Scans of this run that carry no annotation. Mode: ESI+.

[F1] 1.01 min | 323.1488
x: 109.0652, height: 53 / x: 119.0860, height: 53 / x: 121.1016, height: 53 / x: 133.1014, height: 76 / x: 147.1169, height: 58 / x: 157.1012, height: 55 /
x: 171.1171, height: 51 / x: 203.1062, height: 56 / x: 217.1216, height: 50 / x: 231.1001, height: 52 / x: 245.1152, height: 54 / x: 259.1307, height: 54 /
x: 291.1320, height: 87 / x: 305.1456, height: 100

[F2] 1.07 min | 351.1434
x: 199.1118, height: 21 / x: 227.1068, height: 18 / x: 235.1325, height: 22 / x: 245.1156, height: 20 / x: 259.1336, height: 18 / x: 287.1290, height: 23 /
x: 287.1646, height: 18 / x: 305.1399, height: 18 / x: 315.1594, height: 20 / x: 319.1250, height: 27 / x: 333.1383, height: 33 / x: 333.1711, height: 23 /
x: 334.1710, height: 22 / x: 351.1473, height: 100

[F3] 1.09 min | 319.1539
x: 115.0868, height: 58 / x: 161.0965, height: 45 / x: 171.1169, height: 47 / x: 199.1119, height: 49 / x: 213.1274, height: 62 / x: 231.1375, height: 48 /
x: 255.1380, height: 54 / x: 259.1347, height: 45 / x: 273.1494, height: 75 / x: 283.1337, height: 45 / x: 287.1357, height: 58 / x: 301.1142, height: 64 /
x: 301.1464, height: 100 / x: 301.1812, height: 56

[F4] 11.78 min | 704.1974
x: 86.0970, height: 15 / x: 104.1074, height: 14 / x: 125.0000, height: 8 / x: 184.0734, height: 100

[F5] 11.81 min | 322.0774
x: 281.0508, height: 11 / x: 283.0302, height: 13 / x: 299.0616, height: 100

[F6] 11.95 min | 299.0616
x: 93.0704, height: 9 / x: 95.0860, height: 9 / x: 133.1013, height: 9 / x: 143.0857, height: 9 / x: 145.1014, height: 9 / x: 157.1013, height: 10 /
x: 169.1011, height: 10 / x: 171.1166, height: 12 / x: 253.1949, height: 9 / x: 281.0509, height: 13 / x: 281.1897, height: 12 / x: 283.0270, height: 12 /
x: 285.0283, height: 10 / x: 299.0616, height: 100

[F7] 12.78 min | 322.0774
x: 266.9991, height: 3 / x: 281.0508, height: 14 / x: 283.0302, height: 14 / x: 299.0616, height: 100

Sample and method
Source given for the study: environmental samples
MS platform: Q Exactive
Preparation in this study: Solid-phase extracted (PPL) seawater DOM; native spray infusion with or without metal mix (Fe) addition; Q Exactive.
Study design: Surface seawater dissolved organic matter extracts from the California Current Ecosystem were analysed by native electrospray mass spectrometry. Extracts were measured with and without addition of a metal mix to study metal-binding functional metabolomics.
This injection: method: native electrospray, Q Exactive; material: surface seawater DOM (PPL extract); setting: California Current Ecosystem surface seawater; treatment: no metal added
Title: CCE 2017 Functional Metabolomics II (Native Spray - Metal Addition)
